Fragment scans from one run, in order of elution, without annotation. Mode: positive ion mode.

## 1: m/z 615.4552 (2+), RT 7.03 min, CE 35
# m/z (Th),Relative intensity
117.0908,12
133.0858,100
133.5157,6
134.0884,6
173.4577,70
173.4668,18
177.1121,57
193.9632,8
203.2242,8
221.1381,13
223.8264,7
244.3390,9
261.6218,8
265.1650,10
266.4867,8
269.8903,9
282.6232,7
314.6680,8
341.3423,9
603.9196,8
669.6523,10
948.7209,11
981.1417,9

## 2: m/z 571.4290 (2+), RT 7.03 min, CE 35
# m/z (Th),Relative intensity
114.1736,6
117.0908,10
131.0703,10
133.0857,100
134.0893,9
151.5959,6
152.0341,6
165.7158,6
167.1740,6
173.4584,86
175.0958,8
177.1120,69
199.1254,18
221.1382,37
221.6401,9
251.6640,8
257.9183,8
265.1642,10
303.4493,7
309.1908,12
341.3438,9
353.2167,10
354.4357,8
371.2287,15
372.2309,12
385.3695,10
398.7100,8
428.2640,10
547.3298,9
554.4351,23
563.4160,11
635.3843,16
679.4150,13
696.4337,8
740.4669,12
800.9545,8

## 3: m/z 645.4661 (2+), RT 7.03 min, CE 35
# m/z (Th),Relative intensity
117.0909,16
131.0703,7
133.0858,100
134.0893,10
147.3319,6
147.3416,7
147.3517,13
147.3622,15
147.3722,6
147.3812,5
173.4555,22
173.4650,15
175.0968,6
177.1120,40
199.1251,13
220.6997,5
221.1384,33
303.9898,5
311.2058,6
313.3102,14
317.6505,5
353.2174,8
357.3370,12
460.2836,13
531.9787,5
562.3558,6
628.4730,9
679.4111,8
704.2444,6
784.4915,10
828.5135,10
872.5352,7
964.7092,10
1009.7476,8
1096.7942,7
1140.8188,7

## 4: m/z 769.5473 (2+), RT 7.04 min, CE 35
# m/z (Th),Relative intensity
131.0702,9
133.0857,100
133.3531,7
149.6904,7
161.4516,7
170.1839,8
173.4540,26
173.4635,60
175.0963,7
177.1118,36
221.1381,17
309.1898,12
532.5069,9
761.0353,10
936.5090,10
1249.9839,10

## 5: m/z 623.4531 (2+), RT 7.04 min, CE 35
# m/z (Th),Relative intensity
117.0908,18
119.7384,5
124.0800,6
131.0704,7
133.0857,100
134.0891,8
138.6825,5
165.8651,6
173.4590,75
175.0967,7
177.1119,45
199.1255,18
221.1382,23
229.6506,7
243.1515,9
265.1649,9
269.2859,7
306.9014,6
309.1916,10
313.3104,9
337.7849,6
351.7965,6
353.2180,8
357.3365,8
696.4397,8
715.4478,7
740.4601,9
767.4617,9
786.7932,6
828.5208,9
1097.7964,12
1150.0504,7

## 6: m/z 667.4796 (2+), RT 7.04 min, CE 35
# m/z (Th),Relative intensity
125.5917,5
126.2527,4
130.4715,5
131.0699,6
133.0857,88
134.0894,5
146.8228,5
173.4593,100
175.0963,7
177.1121,45
199.1248,12
221.1383,32
252.5966,6
275.3000,8
278.5267,8
296.0492,6
298.1347,6
309.1903,10
313.3095,14
319.3706,7
351.1987,7
353.2178,12
376.1008,6
625.4994,7
658.9660,10
667.4843,8
767.4686,8
828.5116,7
873.5468,10
960.7138,7
1116.4249,7

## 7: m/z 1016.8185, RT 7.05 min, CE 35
# m/z (Th),Relative intensity
104.8989,38
105.0698,47
107.0854,60
134.9427,42
196.1871,58
277.2152,100
299.3622,64
575.5022,67
597.7679,78
617.5143,70
631.4955,73
764.0101,64
930.1174,69

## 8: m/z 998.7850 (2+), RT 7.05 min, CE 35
# m/z (Th),Relative intensity
173.4539,31
173.4635,72
223.0637,11
225.0429,25
266.9987,9
268.9787,16
277.2168,18
281.0516,11
285.0097,45
299.0617,55
313.2740,10
339.2903,9
341.0176,10
355.0704,100
356.0713,22
359.0291,63
371.1022,52
372.1030,11
429.0890,50
430.0901,19
445.1202,30
467.3722,29
479.3708,11
491.3742,14
493.3887,17
495.4047,12
503.1083,13
507.3660,10
545.3840,14
573.4871,9
575.5042,24
591.4973,16
599.4982,10
601.5189,10
617.5115,13
998.7948,36

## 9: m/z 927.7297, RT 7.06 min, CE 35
# m/z (Th),Relative intensity
95.0855,81
97.1009,27
107.0858,41
109.1013,48
110.9628,33
133.0858,78
281.8803,50
470.1353,52
472.0547,60
615.4979,80
683.1877,54
813.5957,59
841.5735,100

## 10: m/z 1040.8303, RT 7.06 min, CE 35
# m/z (Th),Relative intensity
105.0697,35
107.0854,28
107.9298,28
109.1012,64
111.0914,42
133.0860,44
138.0727,29
139.1112,40
168.1331,36
231.7403,42
277.2164,100
327.2703,54
467.3741,46
468.2854,43
489.8970,46
493.3868,65
589.4849,68

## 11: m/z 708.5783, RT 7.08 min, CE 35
# m/z (Th),Relative intensity
81.0701,4
87.0444,3
89.0602,8
93.0704,2
95.0860,3
97.1014,4
107.0859,3
109.1016,3
125.0965,4
133.0864,5
135.0811,3
142.1234,3
152.1078,6
153.0920,2
170.1188,24
177.1134,3
189.1136,2
194.2211,2
227.2021,10
242.2389,2
277.2180,3
327.0808,19
339.2908,3
383.1446,41
426.3256,9
439.2073,48
454.3576,10
480.3728,14
495.2705,100
508.4039,12
521.4611,17
551.3334,48
607.3959,59
645.5493,6
663.4592,85
691.5568,3

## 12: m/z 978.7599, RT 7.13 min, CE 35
# m/z (Th),Relative intensity
105.0697,54
107.0852,65
109.1010,100
117.0698,36
119.0853,67
121.1011,87
123.1168,39
125.0960,34
131.0855,51
133.1010,59
135.1168,66
149.0959,34
151.1116,88
159.1169,36
179.1432,34
261.2215,44
275.2003,55
277.2163,94
291.1955,88
293.2112,67
339.2900,97
491.3750,33
493.3892,92
547.3984,39
589.4825,34
599.5044,39
601.5176,56
611.4674,41
613.4848,32
615.4979,48
617.5136,99
629.4775,40
631.4907,47
643.4578,40
893.7225,76
909.7147,45

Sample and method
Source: Homo sapiens
Instrument: Obitrap ID-X Tribrid
Study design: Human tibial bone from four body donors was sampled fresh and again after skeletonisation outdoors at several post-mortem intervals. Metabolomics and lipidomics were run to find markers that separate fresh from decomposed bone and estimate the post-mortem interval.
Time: 2-10 days (fresh, pre-placement)
Material: tibial bone
Clinical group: deceased body donor
Method: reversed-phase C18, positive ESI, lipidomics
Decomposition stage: Fresh
Data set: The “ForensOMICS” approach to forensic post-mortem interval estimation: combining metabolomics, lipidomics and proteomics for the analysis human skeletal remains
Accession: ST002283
